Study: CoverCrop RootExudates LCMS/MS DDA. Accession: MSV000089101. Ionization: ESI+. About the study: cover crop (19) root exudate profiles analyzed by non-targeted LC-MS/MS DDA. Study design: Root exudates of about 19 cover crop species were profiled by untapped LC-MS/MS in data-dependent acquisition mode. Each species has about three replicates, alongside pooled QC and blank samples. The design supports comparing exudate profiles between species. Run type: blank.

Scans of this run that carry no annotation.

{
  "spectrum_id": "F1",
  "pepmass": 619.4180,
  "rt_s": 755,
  "peaks": [[161.0221, 80], [221.1144, 60], [233.1801, 58], [252.0738, 72], [289.1866, 66], [333.2536, 98], [412.3438, 60], [418.2505, 74], [419.3582, 98], [421.3062, 66], [422.8091, 66], [476.3597, 100], [541.4139, 60], [570.7210, 58]]
}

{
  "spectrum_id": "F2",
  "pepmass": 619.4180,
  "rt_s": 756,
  "peaks": [[120.0109, 12], [122.0324, 8], [139.1564, 9], [176.1347, 14], [176.1441, 15], [221.1454, 21], [227.0854, 11], [365.2187, 14], [375.9547, 8], [485.3602, 15], [517.4379, 10], [601.3642, 9], [603.0590, 8], [619.4196, 100]]
}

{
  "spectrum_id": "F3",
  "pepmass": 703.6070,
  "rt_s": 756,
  "peaks": [[59.0504, 14], [318.1476, 20], [343.0199, 14], [433.2285, 18], [510.4992, 20], [519.3734, 15], [554.0685, 14], [563.5021, 100], [563.5179, 58], [564.5064, 44], [584.4286, 24], [593.3033, 15], [644.5225, 38], [645.3771, 19]]
}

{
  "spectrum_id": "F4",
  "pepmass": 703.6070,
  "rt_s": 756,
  "peaks": [[214.1422, 7], [279.0775, 4], [394.2380, 8], [399.3878, 6], [402.9459, 5], [549.4898, 4], [563.4684, 5], [563.5059, 100], [563.5295, 15], [564.5074, 11], [596.2339, 5], [602.3831, 4], [643.5346, 5], [676.6119, 4]]
}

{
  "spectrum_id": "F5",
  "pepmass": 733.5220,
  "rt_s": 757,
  "peaks": [[265.1581, 68], [278.1768, 68], [324.2281, 47], [331.1873, 47], [354.1696, 81], [365.2516, 67], [419.3298, 79], [469.3641, 49], [469.3776, 51], [563.3209, 53], [619.5028, 47], [629.3244, 58], [677.4267, 100], [716.5023, 51]]
}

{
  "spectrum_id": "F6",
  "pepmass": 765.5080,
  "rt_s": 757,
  "peaks": [[177.1601, 13], [525.1401, 20], [575.2043, 8], [588.1749, 9], [598.3404, 8], [598.4208, 16], [609.4857, 7], [615.4502, 6], [705.6327, 11], [707.9631, 21], [724.9213, 6], [730.4927, 13], [747.4072, 9], [765.5026, 100]]
}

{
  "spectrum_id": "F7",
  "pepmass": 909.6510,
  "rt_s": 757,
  "peaks": [[208.1320, 2], [539.9330, 2], [546.8300, 2], [630.7847, 2], [670.4635, 2], [772.2509, 2], [774.6202, 2], [786.7988, 4], [813.5529, 3], [829.4199, 6], [866.9859, 3], [874.6758, 2], [892.6509, 2], [909.6436, 100]]
}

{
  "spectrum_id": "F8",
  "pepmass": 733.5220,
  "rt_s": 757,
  "peaks": [[87.0538, 6], [115.0745, 5], [194.1199, 5], [206.1364, 5], [369.7183, 5], [387.2441, 7], [440.0754, 6], [559.4102, 4], [596.8660, 6], [603.7603, 6], [635.2938, 5], [651.4299, 9], [707.6702, 6], [733.5251, 100]]
}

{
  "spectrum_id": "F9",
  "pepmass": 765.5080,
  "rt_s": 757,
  "peaks": [[329.2931, 2], [350.2804, 2], [359.1998, 2], [412.3630, 2], [447.9603, 2], [450.2843, 2], [530.3594, 3], [553.0533, 3], [578.8298, 2], [598.3239, 2], [598.3413, 3], [719.9872, 2], [722.9480, 4], [765.5106, 100]]
}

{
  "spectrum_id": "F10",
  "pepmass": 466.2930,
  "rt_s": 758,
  "peaks": [[98.9906, 54], [133.0901, 42], [137.1296, 56], [155.0397, 100], [177.0921, 44], [211.0660, 44], [244.1389, 74], [287.0641, 42], [289.2853, 42], [365.1924, 54], [371.1937, 46], [425.3087, 75], [425.3257, 44], [466.2876, 61]]
}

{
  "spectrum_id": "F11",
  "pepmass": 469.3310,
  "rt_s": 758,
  "peaks": [[79.0526, 32], [139.0419, 71], [143.0852, 100], [192.1343, 32], [236.2128, 40], [237.0793, 32], [239.1266, 61], [244.1068, 35], [342.1729, 39], [383.3258, 50], [401.2644, 32], [409.2755, 34], [423.1633, 35], [452.3615, 37]]
}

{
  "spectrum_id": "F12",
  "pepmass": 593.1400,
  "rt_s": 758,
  "peaks": [[147.0672, 52], [221.0845, 20], [266.9923, 16], [267.0049, 17], [268.0066, 32], [281.0437, 15], [337.1349, 31], [355.0676, 100], [356.0655, 18], [356.0789, 30], [415.0414, 12], [417.0424, 13], [526.2683, 24], [557.4790, 13]]
}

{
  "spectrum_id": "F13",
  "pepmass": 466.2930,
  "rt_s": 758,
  "peaks": [[85.0643, 41], [97.1030, 61], [138.0950, 100], [177.1151, 46], [196.8700, 46], [201.1331, 49], [212.2494, 75], [237.0643, 46], [238.9817, 41], [378.0792, 43], [421.0175, 62], [424.3999, 54], [426.2986, 46], [431.3728, 77]]
}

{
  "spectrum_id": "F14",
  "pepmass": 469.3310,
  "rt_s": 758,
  "peaks": [[104.9864, 61], [151.1464, 67], [155.1472, 64], [165.0284, 61], [256.1414, 73], [285.0813, 58], [315.1401, 64], [338.0483, 73], [383.2896, 70], [387.1736, 61], [400.8806, 64], [415.3770, 64], [423.9286, 58], [429.2983, 100]]
}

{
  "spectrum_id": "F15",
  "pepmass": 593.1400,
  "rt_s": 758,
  "peaks": [[90.0593, 8], [147.0632, 11], [221.0683, 8], [221.0834, 12], [266.9910, 13], [266.9997, 41], [267.0119, 14], [281.0496, 12], [355.0701, 100], [356.0710, 16], [372.8586, 7], [416.0590, 7], [553.3742, 14], [558.4643, 7]]
}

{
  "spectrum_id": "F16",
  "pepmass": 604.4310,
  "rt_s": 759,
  "peaks": [[163.1189, 31], [191.0348, 27], [258.2419, 27], [263.1719, 42], [292.1858, 100], [293.1966, 51], [315.0271, 36], [360.7725, 29], [387.9409, 28], [398.3556, 63], [404.3909, 33], [469.5082, 31], [473.4035, 48], [545.4890, 30]]
}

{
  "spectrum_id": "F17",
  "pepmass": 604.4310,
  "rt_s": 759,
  "peaks": [[134.0919, 15], [135.0377, 9], [196.1037, 10], [220.1081, 20], [264.8733, 9], [292.1826, 100], [292.1973, 60], [293.1984, 19], [491.3117, 12], [493.2860, 35], [517.5491, 13], [545.4156, 9], [581.3798, 11], [587.4375, 19]]
}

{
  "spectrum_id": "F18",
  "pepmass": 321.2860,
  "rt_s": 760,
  "peaks": [[69.0695, 50], [79.0536, 29], [81.0709, 58], [83.0859, 70], [93.0706, 26], [95.0863, 100], [97.0991, 30], [97.1050, 25], [109.1019, 60], [121.1009, 37], [123.1179, 28], [135.1152, 29], [149.1338, 26], [281.0560, 33]]
}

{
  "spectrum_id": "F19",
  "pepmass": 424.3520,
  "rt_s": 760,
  "peaks": [[100.0770, 8], [101.0631, 4], [110.0630, 6], [111.0424, 25], [111.0545, 4], [112.0455, 3], [128.0704, 43], [153.1344, 3], [182.1568, 34], [210.1499, 100], [211.1478, 3], [211.1574, 4], [384.3147, 3], [396.2375, 3]]
}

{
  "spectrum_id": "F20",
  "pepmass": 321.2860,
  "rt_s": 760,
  "peaks": [[69.0702, 41], [79.0549, 23], [81.0701, 64], [83.0856, 40], [93.0706, 32], [95.0858, 100], [95.0917, 30], [97.1017, 60], [107.0857, 28], [109.1024, 68], [121.1023, 53], [123.1179, 26], [135.1178, 36], [149.1321, 26]]
}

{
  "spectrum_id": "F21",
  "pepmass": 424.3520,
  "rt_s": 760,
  "peaks": [[100.0770, 6], [100.1160, 2], [101.0776, 2], [110.0579, 4], [111.0427, 20], [128.0702, 46], [128.0799, 8], [129.0515, 3], [182.1553, 28], [183.1628, 5], [210.1506, 100], [211.1405, 2], [211.1519, 5], [361.2536, 2]]
}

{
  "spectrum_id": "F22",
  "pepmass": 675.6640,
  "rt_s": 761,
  "peaks": [[111.1183, 1], [128.1092, 1], [135.1200, 1], [163.1499, 1], [170.1564, 1], [198.1893, 1], [254.2518, 1], [268.2614, 1], [303.3057, 7], [304.3148, 2], [321.3156, 20], [322.3206, 3], [338.3419, 100], [339.3457, 16]]
}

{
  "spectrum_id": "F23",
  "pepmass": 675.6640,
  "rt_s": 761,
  "peaks": [[97.1022, 2], [109.1050, 1], [125.0950, 1], [240.2299, 1], [254.2460, 1], [303.3062, 9], [321.3149, 19], [322.3183, 4], [338.3414, 100], [339.3456, 16]]
}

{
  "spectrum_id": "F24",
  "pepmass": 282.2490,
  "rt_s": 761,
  "peaks": [[69.0727, 48], [79.0556, 40], [81.0722, 36], [93.0716, 30], [95.0821, 47], [97.1005, 100], [107.0865, 43], [109.1004, 35], [111.0818, 36], [114.0902, 34], [121.1018, 58], [134.0960, 29], [135.1172, 67], [149.1326, 33]]
}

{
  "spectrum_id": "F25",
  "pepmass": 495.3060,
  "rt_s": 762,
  "peaks": [[242.7453, 1], [253.0650, 1], [271.0786, 15], [272.0782, 2], [323.1843, 1], [337.1911, 3], [337.2177, 1], [383.2051, 100], [384.2103, 11], [393.2756, 1], [439.2668, 2], [454.3507, 1]]
}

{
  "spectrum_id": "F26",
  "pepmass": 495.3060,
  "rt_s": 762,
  "peaks": [[211.0582, 3], [271.0740, 10], [271.0844, 9], [281.1378, 2], [323.1837, 8], [337.1987, 2], [338.1925, 1], [383.2045, 100], [384.2119, 12], [384.2350, 3], [439.2635, 2], [440.2590, 1], [455.3445, 2], [455.3563, 3]]
}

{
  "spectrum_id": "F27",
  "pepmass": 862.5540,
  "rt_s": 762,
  "peaks": [[373.2133, 1], [394.2308, 1], [573.4689, 1], [605.0734, 1], [630.7168, 1], [643.3912, 1], [758.5402, 1], [817.5692, 1], [842.2123, 1], [862.5527, 100]]
}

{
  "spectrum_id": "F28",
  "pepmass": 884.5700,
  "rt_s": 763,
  "peaks": [[445.9778, 2], [516.2580, 1], [586.4293, 1], [609.4315, 1], [628.0397, 1], [650.4232, 1], [715.8065, 1], [717.3281, 2], [718.8384, 1], [815.0386, 1], [833.2148, 1], [836.4985, 1], [875.5851, 1], [884.5687, 100]]
}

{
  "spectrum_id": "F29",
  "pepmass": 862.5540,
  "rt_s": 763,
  "peaks": [[183.0846, 1], [386.9312, 1], [395.2275, 1], [401.7685, 1], [549.2200, 1], [551.2383, 1], [579.2995, 1], [584.3541, 1], [634.0265, 1], [691.7136, 1], [746.6040, 1], [862.5531, 100]]
}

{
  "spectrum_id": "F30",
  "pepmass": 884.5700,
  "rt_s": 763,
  "peaks": [[318.2137, 1], [458.9752, 1], [474.1534, 1], [553.2646, 2], [633.0693, 1], [721.2081, 1], [731.5552, 1], [733.5947, 1], [767.2944, 1], [826.1403, 1], [844.9684, 1], [847.6074, 1], [877.6046, 1], [884.5664, 100]]
}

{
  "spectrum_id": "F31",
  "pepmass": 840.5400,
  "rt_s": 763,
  "peaks": [[563.7415, 1], [840.5405, 100]]
}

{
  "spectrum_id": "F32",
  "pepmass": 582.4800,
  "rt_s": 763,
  "peaks": [[152.1057, 67], [152.1137, 17], [170.1156, 19], [252.1956, 100], [252.2077, 28], [253.1950, 15], [270.2026, 16], [313.2769, 14], [313.2918, 9], [326.2296, 24], [459.9911, 10], [564.4244, 9], [564.4653, 40], [565.4858, 18]]
}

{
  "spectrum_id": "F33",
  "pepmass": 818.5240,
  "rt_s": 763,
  "peaks": [[133.0890, 1], [496.4293, 1], [540.2822, 1], [818.5276, 100]]
}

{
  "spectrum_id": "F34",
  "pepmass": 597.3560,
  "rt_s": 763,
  "peaks": [[165.1694, 100], [169.0450, 41], [184.0685, 44], [302.0398, 56], [369.2866, 58], [384.9479, 56], [428.8359, 44], [462.3376, 44], [465.3268, 56], [470.7459, 76], [545.7645, 51], [559.4854, 68], [562.3112, 51], [580.4272, 73]]
}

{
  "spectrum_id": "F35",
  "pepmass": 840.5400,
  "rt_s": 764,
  "peaks": [[747.3314, 1], [840.5401, 100]]
}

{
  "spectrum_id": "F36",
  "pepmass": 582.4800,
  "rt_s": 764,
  "peaks": [[152.1093, 100], [153.1143, 15], [170.1217, 27], [252.1850, 11], [252.1972, 66], [252.2154, 27], [253.1949, 10], [270.2135, 21], [271.2039, 8], [313.2716, 18], [313.2876, 7], [326.2336, 20], [564.4669, 27], [565.4680, 19]]
}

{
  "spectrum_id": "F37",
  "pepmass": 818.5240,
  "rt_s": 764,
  "peaks": [[818.4563, 1], [818.5278, 100], [818.6151, 1], [818.6557, 1]]
}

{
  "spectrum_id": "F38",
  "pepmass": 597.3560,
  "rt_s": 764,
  "peaks": [[133.0861, 58], [177.1046, 49], [286.0150, 53], [300.2668, 36], [305.2405, 29], [377.2280, 31], [407.3117, 33], [429.3105, 44], [442.7850, 37], [470.9459, 31], [540.3411, 40], [561.4473, 100], [562.4363, 31], [568.3534, 51]]
}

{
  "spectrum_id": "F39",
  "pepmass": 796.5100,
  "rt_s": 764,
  "peaks": [[796.4371, 1], [796.5145, 100], [796.6143, 1], [796.6550, 1]]
}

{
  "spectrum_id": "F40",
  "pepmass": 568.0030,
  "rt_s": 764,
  "peaks": [[103.0774, 47], [135.1209, 65], [163.0807, 53], [186.1267, 47], [257.9092, 98], [400.1874, 62], [484.3164, 47], [511.3570, 100], [550.3241, 64], [557.2410, 60]]
}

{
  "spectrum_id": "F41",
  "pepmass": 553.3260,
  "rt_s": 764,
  "peaks": [[109.1085, 100], [166.1002, 79], [474.2108, 85], [512.3065, 79]]
}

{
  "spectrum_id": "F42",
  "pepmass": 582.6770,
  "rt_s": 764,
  "peaks": [[138.0967, 32], [152.1083, 67], [170.1179, 48], [185.1297, 24], [223.1364, 21], [238.1813, 100], [253.2084, 36], [255.2460, 68], [258.1320, 44], [326.2401, 28], [487.4715, 21], [540.3648, 23], [564.4749, 24], [572.7261, 21]]
}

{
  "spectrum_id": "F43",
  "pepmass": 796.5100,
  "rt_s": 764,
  "peaks": [[796.5137, 100]]
}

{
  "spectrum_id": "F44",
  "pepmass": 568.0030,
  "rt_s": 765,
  "peaks": [[117.0651, 42], [274.2535, 60], [275.1992, 55], [282.9021, 44], [285.1807, 40], [381.3066, 48], [418.2552, 53], [458.1327, 40], [463.8097, 47], [479.3158, 76], [509.3812, 52], [523.3963, 44], [539.6757, 100], [561.0092, 53]]
}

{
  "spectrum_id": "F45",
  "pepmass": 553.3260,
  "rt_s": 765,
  "peaks": [[452.7126, 60], [462.7302, 67], [472.4090, 65], [499.5709, 97], [505.9272, 100]]
}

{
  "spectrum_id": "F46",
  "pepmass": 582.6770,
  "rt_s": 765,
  "peaks": [[134.0737, 45], [138.0913, 45], [152.1003, 49], [238.1849, 53], [270.2124, 63], [305.9262, 93], [326.2572, 100], [327.2019, 42], [478.3485, 37], [493.3777, 50], [519.3894, 42], [543.2693, 53], [564.0884, 38], [564.4567, 45]]
}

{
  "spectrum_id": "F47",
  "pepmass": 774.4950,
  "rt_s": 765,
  "peaks": [[774.5017, 100]]
}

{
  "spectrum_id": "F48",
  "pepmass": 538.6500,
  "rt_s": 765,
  "peaks": [[255.0067, 58], [283.1671, 83], [309.2874, 88], [333.1854, 43], [447.3952, 59], [497.2791, 100], [520.3259, 52]]
}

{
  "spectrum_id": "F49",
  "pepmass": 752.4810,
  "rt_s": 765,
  "peaks": [[752.4878, 100], [752.5383, 1]]
}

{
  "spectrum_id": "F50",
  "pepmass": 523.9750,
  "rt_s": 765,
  "peaks": [[89.0603, 40], [138.0967, 100], [171.0563, 46], [195.1277, 42], [281.0302, 40], [315.1271, 58], [331.3543, 42], [354.8721, 44], [411.0074, 78], [484.4023, 57], [488.4393, 43], [490.3484, 39], [495.3537, 39], [506.4442, 40]]
}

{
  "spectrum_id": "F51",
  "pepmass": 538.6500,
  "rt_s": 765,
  "peaks": [[133.0897, 50], [282.0545, 38], [353.3035, 35], [399.4636, 77], [410.8747, 69], [413.3202, 47], [413.3339, 100], [414.4638, 55], [517.7394, 46]]
}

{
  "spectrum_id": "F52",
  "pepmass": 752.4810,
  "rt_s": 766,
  "peaks": [[752.4275, 1], [752.4880, 100]]
}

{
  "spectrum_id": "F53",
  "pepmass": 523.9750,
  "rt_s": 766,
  "peaks": [[80.0536, 70], [85.1050, 53], [97.1031, 60], [133.0908, 51], [144.0789, 51], [156.1067, 100], [177.1206, 100], [202.9839, 51], [223.0233, 60], [296.2192, 87], [307.7677, 77], [461.4415, 62], [483.3822, 60], [495.6780, 77]]
}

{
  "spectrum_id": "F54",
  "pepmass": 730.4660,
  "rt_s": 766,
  "peaks": [[730.4739, 100], [730.6388, 1]]
}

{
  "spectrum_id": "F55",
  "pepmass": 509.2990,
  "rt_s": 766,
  "peaks": [[122.0638, 28], [207.0731, 28], [207.0996, 28], [226.0941, 59], [269.2264, 28], [341.1621, 51], [378.0616, 37], [379.7190, 28], [430.6941, 26], [450.1879, 37], [468.3730, 100], [474.3909, 25], [478.3938, 42], [500.8636, 32]]
}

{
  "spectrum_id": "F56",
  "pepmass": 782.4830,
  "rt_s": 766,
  "peaks": [[87.0481, 1], [89.0619, 1], [133.0823, 1], [199.1280, 1], [752.4860, 1], [752.9741, 1], [753.0090, 2], [753.4705, 1], [753.4949, 1], [753.9849, 1], [782.4896, 100]]
}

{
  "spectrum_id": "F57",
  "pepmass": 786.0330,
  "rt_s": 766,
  "peaks": [[81.0709, 7], [89.0597, 6], [188.1121, 9], [429.1423, 6], [435.2780, 6], [606.4086, 6], [745.3931, 6], [752.4907, 78], [752.9943, 100], [753.4861, 32], [753.5118, 8], [757.9224, 6], [769.6241, 7], [786.0385, 71]]
}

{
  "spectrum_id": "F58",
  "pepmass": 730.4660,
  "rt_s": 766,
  "peaks": [[730.4743, 100], [730.5452, 1]]
}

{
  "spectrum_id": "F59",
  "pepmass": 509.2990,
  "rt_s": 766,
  "peaks": [[83.0473, 52], [164.9318, 52], [189.1216, 50], [196.1315, 50], [211.2011, 46], [220.0214, 100], [281.2806, 52], [282.3243, 46], [333.2018, 70], [403.9942, 61], [429.3032, 61], [469.2823, 72], [469.8368, 65], [473.3988, 52]]
}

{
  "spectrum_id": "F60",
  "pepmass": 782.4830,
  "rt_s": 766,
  "peaks": [[89.0557, 1], [133.0916, 1], [221.1358, 1], [413.2725, 1], [444.3143, 1], [490.3156, 1], [646.0567, 1], [658.3792, 1], [752.4866, 3], [752.6096, 1], [753.0001, 4], [753.4760, 1], [753.9864, 1], [782.4880, 100]]
}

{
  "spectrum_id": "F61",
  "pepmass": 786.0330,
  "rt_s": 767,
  "peaks": [[89.0615, 6], [121.1069, 6], [184.2232, 5], [188.1045, 7], [250.1489, 5], [344.2290, 5], [358.2651, 6], [399.9011, 5], [692.9768, 7], [752.4917, 100], [752.9873, 84], [753.4857, 21], [753.5280, 11], [786.0349, 51]]
}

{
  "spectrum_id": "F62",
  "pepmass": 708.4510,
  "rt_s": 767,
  "peaks": [[708.4626, 100], [708.5215, 1]]
}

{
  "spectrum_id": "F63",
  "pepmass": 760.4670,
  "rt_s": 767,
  "peaks": [[133.0854, 1], [133.0940, 1], [177.1186, 1], [221.1427, 1], [414.9005, 1], [487.7589, 1], [730.4733, 1], [730.9772, 3], [731.4790, 3], [731.9697, 1], [760.4754, 100]]
}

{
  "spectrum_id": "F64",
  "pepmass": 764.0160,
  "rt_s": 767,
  "peaks": [[186.1238, 4], [188.1066, 4], [210.1159, 5], [465.2704, 4], [467.0923, 7], [557.3445, 8], [662.4712, 4], [699.4396, 6], [730.4744, 100], [730.9765, 33], [731.0010, 9], [731.4633, 13], [731.4940, 6], [731.9995, 6]]
}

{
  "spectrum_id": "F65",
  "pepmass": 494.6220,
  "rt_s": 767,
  "peaks": [[121.1003, 43], [133.0849, 41], [137.1364, 52], [240.1606, 50], [249.1781, 54], [259.1382, 48], [319.2097, 59], [361.0764, 48], [393.2333, 100], [413.2627, 45], [436.2897, 52], [454.3198, 50], [465.0535, 43], [477.3869, 50]]
}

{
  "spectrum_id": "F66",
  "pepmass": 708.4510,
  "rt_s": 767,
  "peaks": [[708.4621, 100]]
}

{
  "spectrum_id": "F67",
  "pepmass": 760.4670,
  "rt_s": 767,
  "peaks": [[177.1101, 1], [360.2379, 1], [491.4843, 1], [529.3159, 1], [546.1083, 1], [611.9517, 1], [730.4711, 2], [730.4934, 1], [730.9730, 5], [731.4701, 4], [731.4951, 1], [731.9841, 2], [743.5980, 1], [760.4749, 100]]
}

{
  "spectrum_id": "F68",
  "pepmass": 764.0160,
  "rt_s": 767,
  "peaks": [[89.0593, 6], [144.0763, 6], [165.0871, 5], [210.1156, 7], [254.1469, 5], [314.2436, 7], [358.2932, 4], [448.2982, 4], [644.5189, 4], [716.0765, 4], [730.4758, 99], [730.9798, 100], [731.4572, 8], [731.4807, 31]]
}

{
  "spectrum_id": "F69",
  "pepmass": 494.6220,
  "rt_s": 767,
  "peaks": [[133.0911, 29], [157.1159, 31], [196.9762, 30], [261.2563, 30], [267.1727, 100], [314.2118, 31], [343.2631, 34], [356.2330, 66], [414.3206, 30], [414.3365, 67], [422.2941, 40], [431.1159, 30], [453.3264, 31], [477.3987, 35]]
}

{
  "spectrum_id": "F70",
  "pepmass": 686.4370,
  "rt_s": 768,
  "peaks": [[686.4483, 100]]
}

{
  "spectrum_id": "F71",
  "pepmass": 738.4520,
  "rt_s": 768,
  "peaks": [[89.0643, 1], [133.0841, 1], [133.0938, 1], [708.4435, 1], [708.4749, 2], [708.9546, 3], [709.4551, 2], [709.4787, 3], [709.9616, 1], [709.9819, 1], [738.4631, 100]]
}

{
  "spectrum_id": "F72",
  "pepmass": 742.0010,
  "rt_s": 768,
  "peaks": [[133.0904, 9], [144.0741, 8], [166.0993, 7], [188.1074, 5], [336.2638, 6], [377.2204, 4], [595.3517, 6], [696.2296, 4], [698.4738, 6], [708.4609, 100], [708.9645, 90], [709.4633, 20], [709.5093, 4], [741.9927, 8]]
}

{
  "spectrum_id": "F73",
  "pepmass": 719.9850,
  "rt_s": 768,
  "peaks": [[89.0585, 8], [133.0832, 13], [144.0737, 20], [166.0908, 13], [210.1216, 26], [232.1247, 7], [571.8528, 7], [578.5184, 6], [579.5338, 17], [686.4459, 100], [686.9478, 57], [687.4490, 38], [702.9340, 7], [719.9833, 14]]
}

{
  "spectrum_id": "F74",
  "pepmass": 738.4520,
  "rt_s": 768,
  "peaks": [[89.0608, 1], [117.0986, 1], [133.0869, 1], [221.1453, 1], [708.4558, 4], [708.9467, 2], [708.9796, 2], [709.4615, 3], [709.4902, 2], [709.9637, 1], [738.4623, 100]]
}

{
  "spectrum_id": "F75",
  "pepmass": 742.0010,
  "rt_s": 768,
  "peaks": [[125.0854, 2], [166.0854, 3], [177.1155, 2], [210.2630, 4], [254.1391, 4], [314.2431, 3], [427.2729, 2], [538.3164, 4], [708.4650, 100], [708.5717, 5], [708.9647, 71], [709.0156, 3], [709.4698, 15], [742.0043, 20]]
}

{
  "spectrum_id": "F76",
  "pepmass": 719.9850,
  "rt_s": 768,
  "peaks": [[71.0921, 8], [89.0582, 11], [89.0675, 10], [133.0928, 14], [144.0723, 6], [144.0793, 16], [166.0919, 14], [260.9084, 6], [686.4459, 100], [686.9545, 90], [687.4664, 18], [687.9626, 7], [703.4372, 9], [719.9795, 8]]
}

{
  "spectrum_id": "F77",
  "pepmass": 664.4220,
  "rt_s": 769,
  "peaks": [[664.4349, 100]]
}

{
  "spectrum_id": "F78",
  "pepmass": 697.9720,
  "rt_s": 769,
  "peaks": [[83.0907, 8], [89.0629, 22], [133.0879, 23], [166.0908, 44], [177.1134, 12], [188.1010, 12], [232.1251, 11], [494.9965, 16], [502.3638, 9], [664.4354, 70], [664.4641, 18], [664.9373, 100], [665.4367, 31], [692.8145, 12]]
}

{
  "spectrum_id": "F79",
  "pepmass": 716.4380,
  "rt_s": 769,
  "peaks": [[89.0559, 13], [89.0647, 27], [133.0849, 25], [133.0926, 18], [177.1136, 38], [221.1363, 18], [686.4416, 42], [686.9503, 100], [687.4518, 66], [687.4849, 13], [687.9415, 16]]
}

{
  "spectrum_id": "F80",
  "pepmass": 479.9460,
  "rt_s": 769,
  "peaks": [[101.0676, 64], [111.0829, 36], [128.0949, 43], [133.0762, 31], [133.1066, 42], [156.0585, 64], [251.1057, 34], [318.1717, 100], [319.1566, 78], [345.2452, 34], [368.1400, 36], [401.1935, 67], [421.2998, 34], [439.1975, 33]]
}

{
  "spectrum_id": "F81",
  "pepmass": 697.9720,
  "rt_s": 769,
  "peaks": [[89.0600, 9], [97.0991, 6], [133.0874, 12], [144.0781, 14], [166.0854, 6], [177.1126, 13], [188.1030, 22], [331.1702, 5], [336.2561, 6], [664.4361, 100], [664.9265, 31], [664.9471, 50], [665.4358, 10], [680.4955, 6]]
}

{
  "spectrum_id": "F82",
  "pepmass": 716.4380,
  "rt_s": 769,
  "peaks": [[89.0599, 1], [133.0857, 1], [133.0933, 1], [177.1078, 1], [222.1451, 1], [385.3702, 1], [686.4461, 2], [686.9482, 4], [687.4503, 6], [687.9559, 2], [716.4474, 100]]
}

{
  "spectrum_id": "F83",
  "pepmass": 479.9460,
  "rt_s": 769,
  "peaks": [[183.0576, 50], [189.1732, 61], [225.8774, 48], [227.1317, 68], [317.1326, 52], [320.1710, 66], [323.2098, 84], [332.9893, 52], [335.2266, 64], [392.2539, 52], [393.2909, 64], [406.3749, 48], [453.9821, 100], [472.5556, 48]]
}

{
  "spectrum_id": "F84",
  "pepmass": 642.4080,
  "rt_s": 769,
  "peaks": [[642.4224, 100]]
}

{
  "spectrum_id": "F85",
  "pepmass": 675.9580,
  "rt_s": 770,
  "peaks": [[89.0611, 15], [133.0917, 8], [144.0760, 26], [166.0937, 8], [188.0966, 6], [188.1081, 15], [210.1125, 13], [469.7330, 6], [617.4501, 7], [642.4210, 69], [642.4541, 6], [642.9250, 100], [643.4174, 19], [643.4385, 12]]
}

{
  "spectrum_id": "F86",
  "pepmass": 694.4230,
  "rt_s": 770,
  "peaks": [[89.0594, 24], [133.0847, 45], [177.1149, 60], [221.1346, 24], [664.4332, 69], [664.4594, 26], [664.9293, 84], [665.4207, 46], [665.4510, 100]]
}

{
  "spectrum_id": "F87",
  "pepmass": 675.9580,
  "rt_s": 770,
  "peaks": [[89.0641, 10], [133.0803, 6], [133.0888, 14], [133.0971, 7], [144.0767, 20], [166.0898, 22], [188.1148, 16], [333.1864, 7], [348.2965, 6], [642.4213, 100], [642.4389, 34], [642.9249, 83], [643.4175, 21], [643.4453, 8]]
}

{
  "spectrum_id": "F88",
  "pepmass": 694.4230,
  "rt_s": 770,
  "peaks": [[133.0871, 24], [177.1144, 30], [341.3413, 8], [385.3729, 11], [432.9911, 8], [664.4345, 45], [664.9314, 100], [665.4338, 92], [665.4760, 25], [665.9223, 13], [665.9427, 16]]
}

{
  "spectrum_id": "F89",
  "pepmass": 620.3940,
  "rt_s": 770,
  "peaks": [[620.4097, 100]]
}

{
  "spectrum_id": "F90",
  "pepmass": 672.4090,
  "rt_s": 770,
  "peaks": [[89.0607, 39], [117.0929, 19], [133.0833, 29], [133.0905, 42], [177.1118, 37], [353.2184, 22], [642.4221, 100], [642.4442, 25], [642.9140, 49], [642.9344, 73], [643.4280, 88], [643.9361, 20], [644.4387, 21]]
}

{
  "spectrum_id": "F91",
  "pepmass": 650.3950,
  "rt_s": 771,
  "peaks": [[87.0445, 31], [89.0595, 80], [117.0840, 22], [133.0863, 100], [155.1014, 26], [177.1093, 31], [177.1182, 28], [221.1385, 18], [245.1486, 21], [591.5398, 20], [620.4111, 52], [620.9056, 79], [621.4122, 48]]
}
